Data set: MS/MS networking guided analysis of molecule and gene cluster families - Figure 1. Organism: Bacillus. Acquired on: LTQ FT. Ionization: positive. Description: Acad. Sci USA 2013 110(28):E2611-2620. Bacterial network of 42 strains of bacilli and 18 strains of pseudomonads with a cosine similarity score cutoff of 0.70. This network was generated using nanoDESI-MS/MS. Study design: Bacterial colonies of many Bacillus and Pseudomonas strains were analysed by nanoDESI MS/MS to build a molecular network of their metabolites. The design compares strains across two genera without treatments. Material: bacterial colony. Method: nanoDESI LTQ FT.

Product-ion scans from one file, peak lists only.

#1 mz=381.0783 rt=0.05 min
M/Z  Intensity
140.1060  13
148.0227  7
156.1429  8
202.1682  33
203.1447  7
213.2281  10
219.2320  8
226.0821  9
233.2476  18
234.2010  10
235.1835  12
237.2073  7
244.0851  10
250.2105  8
251.2334  11
262.2124  10
264.0991  9
266.2769  23
277.1351  7
289.3570  8
293.3013  8
294.1951  12
297.3448  18
299.7806  7
309.3434  8
321.3027  11
322.3832  16
324.2531  30
326.6851  9
334.3103  9
344.2996  20
355.2466  11
362.2542  90
363.2872  100
364.2078  51
372.7936  33

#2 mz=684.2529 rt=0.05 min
M/Z  Intensity
328.4063  11
341.1848  18
342.2039  61
400.3228  12
438.3898  12
456.3263  21
497.4096  11
505.2252  13
521.5338  14
522.5075  16
526.6072  15
527.2779  49
542.9092  17
552.1357  10
553.3853  15
554.3749  13
563.7004  12
565.8323  14
566.6826  31
567.5069  13
569.3034  20
570.2861  15
608.3702  10
639.3661  18
640.2641  11
641.5669  15
642.5664  11
647.4916  12
648.3561  20
649.4205  13
664.9229  40
665.7190  100
666.4794  95
667.3347  40
668.3090  10
674.2450  27

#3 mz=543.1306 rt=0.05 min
M/Z  Intensity
229.1691  11
253.1677  9
296.2296  12
301.3106  11
303.6672  10
314.1760  10
321.1909  17
331.3979  11
367.8532  11
380.1631  9
381.1857  61
395.0876  13
413.2018  13
426.3356  28
429.0380  12
431.4193  15
439.5108  25
447.3424  25
459.9264  11
461.4366  10
476.4939  17
480.3642  17
482.4029  10
484.2005  14
484.8916  17
498.3161  39
500.4522  16
508.4030  21
509.5894  9
512.6880  10
523.7408  25
524.3790  70
525.3798  100
526.3782  57
532.9998  11
534.2220  22

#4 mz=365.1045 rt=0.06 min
M/Z  Intensity
185.1831  9
203.0806  100
204.1975  5
253.1848  5
305.1373  94
306.2377  10
347.2776  77
348.2480  11

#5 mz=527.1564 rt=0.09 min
M/Z  Intensity
203.0926  5
305.1340  4
347.1351  89
348.1496  12
365.1701  100
366.2746  15
407.3095  4
467.2074  57
468.3347  9
509.1960  29
510.3303  7

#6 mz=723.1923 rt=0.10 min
M/Z  Intensity
380.2116  17
381.2218  74
495.2709  8
509.3428  11
527.2137  18
560.3344  11
561.3097  18
575.3103  13
576.3547  9
590.5118  9
591.5475  11
593.3896  8
594.3812  19
595.5282  9
603.3208  21
605.3809  16
606.3583  9
607.3604  14
608.3692  13
609.3571  12
623.3132  10
633.4081  11
651.3544  9
662.3898  13
669.5773  9
678.3180  20
679.4258  29
680.3524  10
686.4273  18
687.4257  14
692.3965  9
693.5040  11
704.2932  82
705.3403  100
706.3698  44
713.6349  21

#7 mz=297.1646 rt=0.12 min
M/Z  Intensity
104.1001  59
136.0824  13
151.1213  7
162.0801  9
164.1642  65
165.1878  7
166.0396  10
168.1253  8
179.0859  6
180.1202  6
182.0886  11
183.1696  10
203.9666  7
206.1729  12
207.1154  14
208.1118  22
209.1160  9
210.2121  6
225.1765  46
226.1136  31
235.2823  16
236.2345  19
237.0769  62
238.1061  7
250.1743  15
251.2847  22
252.2632  15
253.2410  19
254.2712  10
260.1674  13
261.1517  26
269.1945  7
278.0865  100
279.1920  98
280.1464  32
281.2260  8

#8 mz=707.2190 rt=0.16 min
M/Z  Intensity
362.1083  23
363.0520  22
381.0549  9
472.5245  8
483.3160  9
525.1954  29
526.1247  8
538.9887  9
540.5057  7
542.1590  12
543.2422  33
544.1612  12
557.2902  8
560.2954  9
573.3826  10
576.5546  8
584.3044  10
585.3744  10
588.3177  14
590.2692  15
591.4745  8
615.1190  10
634.4233  8
640.5200  10
642.4633  7
645.2933  20
660.0809  20
661.3745  15
662.4130  10
668.4696  14
685.4154  28
686.3013  40
687.3554  100
688.4703  43
695.0920  12
695.8861  12

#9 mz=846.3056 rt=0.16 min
M/Z  Intensity
325.3200  14
550.1420  13
600.6934  12
617.3593  16
645.8027  14
683.5134  12
690.3011  12
698.5980  16
714.1353  18
715.5342  15
717.4257  14
725.4432  23
727.4675  12
729.4900  12
732.6722  21
741.1749  13
745.3220  13
755.3934  13
756.5901  15
773.4166  12
784.5913  18
801.5260  27
802.4156  13
803.4829  15
809.4019  18
810.5226  23
811.9203  16
815.1624  21
817.3794  14
819.2554  13
823.3123  13
827.2800  100
828.2856  89
829.2894  24
830.5389  19
836.2614  39

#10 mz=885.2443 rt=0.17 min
M/Z  Intensity
542.1371  6
543.2721  100
591.2220  5
610.2053  5
641.4673  5
658.4779  6
660.5209  8
672.3081  5
673.4841  6
689.2235  9
702.4584  7
703.3966  7
719.5753  5
723.4408  7
753.2424  6
754.5057  6
757.4769  6
764.3395  5
765.0962  4
769.2299  6
770.1730  7
771.2495  7
773.2260  4
791.3734  17
792.5294  7
823.4734  5
824.2513  7
840.4333  8
841.4653  10
842.3804  6
849.5062  7
852.6268  5
865.4612  23
866.4109  33
867.5178  57
868.4659  26

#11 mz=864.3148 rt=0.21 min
M/Z  Intensity
640.4898  10
642.4042  34
648.4028  10
665.2790  10
666.3856  11
684.3878  18
689.3372  14
701.4285  11
702.4875  14
705.3814  9
717.4081  12
731.4351  10
732.5165  14
734.4968  10
735.4564  11
747.6302  9
748.4291  13
749.4872  17
761.6667  17
762.5055  20
773.3856  26
777.4365  10
792.4637  9
801.4930  10
803.4590  10
818.3268  12
819.4491  26
820.4917  25
828.5726  15
833.1681  11
844.5970  25
845.4532  90
846.4716  100
847.4760  61
854.2312  17
855.6160  10

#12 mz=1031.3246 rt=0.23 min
M/Z  Intensity
391.3920  4
463.4177  5
527.3108  20
594.3344  5
688.3628  9
689.2622  5
693.3424  4
705.2416  15
706.2153  13
707.4107  21
708.5470  8
714.6949  7
786.5083  17
787.5597  6
800.6332  9
807.9814  5
850.3584  10
867.3312  13
868.3235  56
869.2722  15
901.2405  4
902.3986  5
910.3353  14
942.0850  5
958.6810  7
969.4164  7
970.2994  100
971.2806  36
972.3425  5
1002.8722  6
1012.4744  31
1013.5424  9
1014.4873  5

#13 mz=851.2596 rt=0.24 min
M/Z  Intensity
347.2392  14
365.2244  7
467.2662  7
509.2728  46
510.2991  7
527.2791  58
528.2814  9
629.2489  10
671.2735  53
672.3409  12
689.3354  100
690.3638  19
731.3636  8
791.2832  82
792.2654  24
833.2834  14

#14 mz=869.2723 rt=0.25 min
M/Z  Intensity
525.1335  8
543.2251  13
548.3899  12
550.4092  14
551.3851  6
585.5320  16
586.4246  7
592.4568  12
603.3517  20
604.5173  6
640.4558  20
642.2939  100
643.4288  43
656.4401  6
666.5487  8
684.3326  74
685.4076  22
686.4014  12
687.3132  23
704.7162  11
705.4245  52
706.2089  6
746.3916  7
747.4783  6
751.7462  6
773.4895  78
774.5546  24
806.6752  8
807.2925  98
808.2600  20
821.4778  8
822.5903  11
847.4913  95
848.4666  71
849.4246  35
850.4418  8

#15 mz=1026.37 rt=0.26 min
M/Z  Intensity
669.6759  13
683.3132  12
689.4786  11
726.1592  15
804.4539  20
812.4429  11
816.4954  10
845.4884  13
846.5825  14
851.3911  17
864.5358  13
889.3098  16
896.5734  15
897.6150  15
905.0640  10
907.4174  11
909.2468  15
911.5443  20
927.5226  11
935.6213  16
953.7487  17
965.3729  12
967.3301  13
974.5850  14
980.6768  11
981.5225  14
982.5173  15
983.5735  20
989.4916  20
990.5209  11
996.5651  13
998.0659  14
1006.4396  49
1007.4800  97
1008.4431  100
1009.4735  50

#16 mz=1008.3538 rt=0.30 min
M/Z  Intensity
325.1498  24
486.3063  14
487.2342  16
503.1775  12
504.5340  14
512.6564  11
574.3701  12
592.4219  15
683.0957  21
689.0978  15
690.1153  16
811.4858  12
845.4580  18
846.4069  15
870.1742  11
887.1125  12
934.7610  13
936.9363  13
942.0554  15
945.6200  15
958.6617  14
961.4135  12
962.0171  11
962.7476  16
963.6248  24
964.8093  21
965.7456  19
970.5355  18
971.5134  20
972.5597  21
977.3619  12
985.9752  13
988.3749  62
989.3806  100
990.4771  43
991.3391  24

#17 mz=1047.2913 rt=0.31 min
M/Z  Intensity
463.2934  21
479.4232  27
543.1493  71
673.5892  14
707.5746  46
708.4291  32
709.5376  18
723.5913  24
724.5667  20
730.2593  13
731.2885  14
800.7363  16
801.6744  98
802.5756  71
803.5928  36
816.5531  23
851.5873  34
919.4509  18
932.5986  30
933.6636  29
934.2954  22
946.8934  13
957.7322  14
958.9677  15
974.9858  17
979.2023  13
1011.6534  21
1015.1605  24
1016.6376  21
1017.7269  17
1018.9963  20
1019.7773  24
1028.0469  49
1029.0111  100
1029.6764  41
1030.3217  32

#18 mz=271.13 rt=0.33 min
M/Z  Intensity
136.1482  5
165.0575  5
182.0939  100
200.0700  52
211.1712  5
225.2605  5
253.1980  10

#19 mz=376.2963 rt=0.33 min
M/Z  Intensity
129.1297  11
130.1169  9
147.1280  9
147.9144  8
175.1884  7
213.2359  7
214.1977  16
227.1682  9
228.1238  9
229.0661  13
230.1004  12
231.1591  7
243.2438  14
244.2882  17
245.0708  9
246.2196  15
255.2436  7
258.2159  13
260.2734  23
261.1957  16
262.3066  17
285.2618  34
313.3520  6
314.3276  13
315.3254  17
331.2451  17
339.2345  11
340.3314  10
345.1758  10
357.3084  100
358.2733  78
359.2287  45
360.3257  12
367.3632  12
368.3168  8
369.3345  9

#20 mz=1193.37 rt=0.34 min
M/Z  Intensity
689.3356  40
706.2880  4
849.2802  6
850.3406  5
867.5229  9
868.3380  23
869.4342  7
1011.6731  5
1012.5060  14
1029.5475  19
1030.3872  45
1031.2786  18
1072.4130  13
1132.2982  100
1133.4316  37
1173.4238  4
1174.3857  14
1175.4880  8

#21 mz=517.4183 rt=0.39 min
M/Z  Intensity
264.2498  24
265.3234  9
345.3997  46
346.3387  21
353.2025  9
354.2346  33
355.3492  15
365.2476  36
366.2799  9
369.3392  10
370.3723  15
385.3802  13
388.3347  9
397.2533  10
399.2779  14
402.2643  9
403.2919  19
426.2765  38
427.2710  17
435.2423  26
435.9101  23
443.3604  10
457.0632  11
471.3781  10
473.3350  20
480.2311  12
481.3604  19
482.4277  10
486.4355  15
487.4831  12
498.2837  87
499.2424  100
500.2345  31
507.1861  40
508.0856  45
508.7882  18

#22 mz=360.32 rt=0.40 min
M/Z  Intensity
147.0904  7
163.0146  8
180.1649  13
182.1331  11
185.0525  6
211.2700  5
228.2493  5
229.2499  15
231.2928  5
245.0618  8
247.2307  10
253.1794  16
271.1360  5
299.3246  6
314.3107  6
323.8501  5
325.0583  100
329.2778  6
341.2065  31
342.2362  47
343.2125  13
348.7929  6
351.4145  9

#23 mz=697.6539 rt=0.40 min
M/Z  Intensity
354.2741  7
429.2113  11
509.2236  7
517.1874  5
524.3508  6
525.2915  13
526.0560  7
527.2423  100
528.3286  21
534.2704  7
535.3401  6
549.3041  6
550.2964  5
563.4279  7
565.3776  8
566.5245  5
568.5211  5
576.2770  6
581.4512  7
607.2504  6
615.6818  5
623.1953  5
636.3743  5
637.4724  5
652.3525  11
653.3531  10
654.3737  5
660.2146  5
661.3014  5
678.2936  49
679.3025  42
680.3174  17
681.2780  5
685.2833  5
687.5854  28
688.6266  9

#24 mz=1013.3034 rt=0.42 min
M/Z  Intensity
347.2180  9
509.1931  35
510.2234  4
527.2421  23
629.2532  8
671.2964  43
672.2903  9
689.2816  68
690.3433  12
791.3185  12
833.2921  52
834.3784  12
851.3345  98
852.4238  25
893.3373  10
953.3516  100
954.4451  27
995.4323  11
996.4073  4

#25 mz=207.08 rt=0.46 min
M/Z  Intensity
105.0603  22
122.1343  100
123.0918  9
188.0992  7
189.0628  27

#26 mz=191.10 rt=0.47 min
M/Z  Intensity
112.9894  4
122.9881  4
127.0837  31
128.0977  11
130.1447  19
131.1524  4
134.1604  5
144.0495  45
144.9945  7
147.1233  18
150.0076  21
155.0690  8
172.0769  24
173.0824  100
174.0475  15
176.1603  4
182.2047  6

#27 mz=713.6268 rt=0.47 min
M/Z  Intensity
429.4135  8
484.2639  7
526.4781  6
527.1814  32
528.2186  6
532.2382  9
543.2173  8
550.3530  13
551.3403  8
566.1827  7
576.3685  11
584.2723  9
591.5935  7
592.2510  20
593.4457  12
596.3180  7
597.3893  11
598.2520  7
599.2351  10
612.3004  6
622.2310  7
623.2876  9
632.5549  7
652.3250  14
655.4387  12
668.2596  18
669.3622  16
676.3770  10
677.3844  9
684.3370  7
690.3375  8
694.3181  100
695.3564  53
696.3123  26
702.9078  13
703.6595  28

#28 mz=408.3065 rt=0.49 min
M/Z  Intensity
162.1276  12
180.1259  73
193.0542  8
220.2321  9
221.1552  29
228.1642  15
229.2146  7
245.2188  8
246.2807  8
248.2509  8
249.1554  22
250.2345  51
261.1436  8
266.3082  33
276.2102  16
279.2997  7
294.1886  30
304.2043  11
317.3641  8
319.2737  11
345.3965  7
347.2259  10
349.2085  8
350.3314  11
351.4032  8
354.3411  9
361.3429  10
362.3883  38
363.1703  15
364.0913  12
371.1187  16
372.2571  27
389.2827  77
390.2622  100
391.2434  47
400.4201  8

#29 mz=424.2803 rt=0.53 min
M/Z  Intensity
180.0749  65
237.0859  74
244.1903  23
261.2281  10
262.2177  8
263.2070  7
265.1469  13
266.2228  28
277.2419  12
282.2292  7
294.1800  7
303.2682  7
310.1898  16
334.1918  8
335.0990  8
339.3259  17
362.3485  8
363.1898  8
364.3955  10
365.1931  61
369.2545  8
370.2988  9
377.3107  15
378.2860  13
379.3309  10
380.2680  9
381.3007  7
387.1429  22
388.1931  15
402.0052  9
405.2823  100
406.2488  71
407.1906  34
414.1094  30
415.0619  60
415.8022  21

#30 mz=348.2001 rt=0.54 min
M/Z  Intensity
135.9759  5
147.1850  9
175.1680  7
185.1917  60
186.1256  6
187.1615  14
201.1532  7
203.1854  7
215.2031  7
217.2372  5
227.1606  9
230.2334  5
231.1989  5
232.1671  25
234.2012  6
247.2179  5
257.2575  12
259.2234  16
273.1246  7
275.1105  5
281.8436  5
286.3387  5
287.2376  12
289.3035  8
301.2705  16
302.3715  8
303.3469  7
304.1423  8
311.3038  13
312.3193  7
313.2805  5
329.1992  100
330.2202  75
331.3216  31
332.3636  6
339.6827  16

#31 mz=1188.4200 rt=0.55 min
M/Z  Intensity
465.2807  13
532.4897  12
636.5820  19
810.4573  14
851.5330  14
876.3538  12
996.6317  18
1013.6331  13
1022.5881  20
1025.3815  11
1026.2064  18
1041.9476  14
1056.4996  14
1059.4700  18
1067.9298  11
1073.1407  28
1100.3932  16
1109.4606  16
1110.9918  21
1120.2817  14
1123.2822  11
1125.6848  11
1127.7216  33
1128.4717  12
1129.5703  21
1140.3007  13
1141.6876  16
1144.6196  13
1151.7616  23
1164.1171  16
1166.1195  14
1169.1753  82
1170.6451  45
1171.7189  11
1178.2084  18
1186.8333  100

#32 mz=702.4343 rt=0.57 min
M/Z  Intensity
474.3866  8
527.2385  13
539.1973  17
540.3782  7
554.4464  7
556.4830  6
569.2356  7
570.3501  10
572.3671  6
574.3728  6
581.2961  8
584.4668  6
586.3835  6
587.2861  6
588.3593  9
602.2903  7
609.4351  9
619.8069  6
637.2183  7
639.3796  7
641.5924  6
642.4135  10
643.9556  6
644.6919  6
657.3110  18
658.4072  13
665.3796  9
666.4182  7
671.3267  11
673.2393  8
683.3762  100
684.3727  55
685.4202  17
691.8452  26
692.4651  16
693.1010  12

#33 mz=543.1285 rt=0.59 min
M/Z  Intensity
244.3061  7
364.2657  10
365.2384  37
374.4298  8
382.2437  10
383.2025  12
398.2784  9
399.2874  9
412.4154  7
413.3470  9
414.2304  10
415.3053  7
427.4439  8
429.2347  12
430.3509  11
431.2046  8
432.2660  10
439.3350  17
455.1343  6
482.4201  7
484.4284  7
500.1956  17
501.1659  14
508.2346  12
509.2226  16
514.3932  7
517.5237  7
518.7030  8
523.0510  12
526.3057  100
527.3625  81
528.4172  23
533.0754  11
535.2002  52
536.0864  33
537.1547  8

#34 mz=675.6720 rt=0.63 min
M/Z  Intensity
332.1777  11
333.1992  9
423.1136  13
467.0843  23
509.1812  12
511.1742  8
512.2126  9
513.4502  10
526.3181  8
527.4153  12
528.3020  20
541.6024  9
543.2784  8
544.1625  12
545.3562  20
546.3010  8
554.0781  10
555.3019  16
559.3314  7
560.4192  14
561.4608  10
610.4283  8
612.3212  13
613.3676  11
614.3355  11
628.3666  7
630.3831  24
631.3796  24
638.3712  18
639.3347  13
647.8020  8
656.3591  98
657.3046  100
658.2904  37
659.5972  9
665.9060  30

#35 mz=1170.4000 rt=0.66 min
M/Z  Intensity
534.1639  10
543.9885  17
623.5344  16
689.3003  10
736.8026  13
738.0305  11
757.7925  8
779.9767  13
801.9623  17
811.0226  11
845.9418  9
852.5212  21
856.4080  11
912.9260  9
924.7961  9
927.0385  10
950.5083  9
976.9976  8
989.4430  12
995.3755  12
996.2814  17
1014.9504  18
1041.5797  13
1052.5713  11
1071.1815  18
1105.2506  9
1108.6116  15
1110.6149  15
1125.8193  16
1126.7803  33
1134.5680  11
1149.9071  11
1151.2086  100
1152.2668  30
1153.4475  32
1160.4211  10

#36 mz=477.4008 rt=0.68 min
M/Z  Intensity
223.1250  9
250.1713  9
263.3244  9
266.7166  15
286.3013  7
296.2952  24
305.2467  29
316.3767  7
333.1927  12
335.3204  9
336.4089  26
347.2349  10
356.9270  10
364.4036  26
365.3142  16
376.3698  12
378.3982  20
380.4457  8
387.2454  16
389.3708  19
408.5018  10
410.0361  8
416.4779  8
420.2078  15
424.0183  9
430.4727  10
434.3151  7
440.6786  11
441.5119  11
442.2843  7
455.1849  7
458.3802  100
459.3665  86
460.4213  68
461.0979  8
467.7876  14

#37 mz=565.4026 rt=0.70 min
M/Z  Intensity
228.0436  26
298.7642  19
340.2231  55
385.3519  31
387.0393  20
397.1692  27
401.4442  16
418.2377  6
430.2481  8
432.2626  41
434.3197  26
446.9589  14
448.3965  29
462.5428  10
465.4177  25
468.1572  25
471.4191  12
489.6610  33
490.4428  23
518.4354  45
519.8839  38
521.2870  5
530.7224  17
546.5065  9
548.5951  100
557.1021  35

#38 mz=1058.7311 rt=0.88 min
M/Z  Intensity
391.4189  14
463.3657  29
481.4788  9
594.4692  28
618.6276  4
671.6686  6
707.5129  82
708.6235  10
716.5654  4
742.7313  24
814.5233  100
815.4849  9
832.6770  4
915.7856  6
945.6150  45
946.5994  5
986.8020  22
1014.8337  5
1030.7335  12
1040.6594  24
1041.5548  8
1049.2229  5

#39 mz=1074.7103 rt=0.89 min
M/Z  Intensity
479.3190  19
610.4641  10
687.5848  4
723.4416  66
724.5137  25
732.6254  6
733.5428  4
758.5724  17
830.4917  100
831.5339  45
848.5409  7
849.6874  4
961.6322  39
962.5804  15
976.6710  6
1002.6959  12
1003.6583  14
1030.7024  5
1046.6371  13
1047.7357  6
1056.7424  9
1057.6523  9

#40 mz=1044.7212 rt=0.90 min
M/Z  Intensity
391.3528  17
463.2834  33
481.3926  8
594.5160  26
595.5461  7
657.6039  7
693.5343  9
703.6254  7
707.5090  81
708.5510  22
728.5896  20
729.6140  8
800.4534  100
801.4664  36
814.5006  12
815.6604  7
818.5452  9
821.4288  6
925.8263  6
931.5231  48
932.6591  22
945.7081  12
946.6395  9
951.3558  8
952.3302  6
970.7500  6
972.7380  18
973.7235  14
1000.6077  6
1014.5664  7
1016.6570  14
1017.6212  7
1025.4116  15
1026.5769  39
1027.7408  18
1028.5032  17
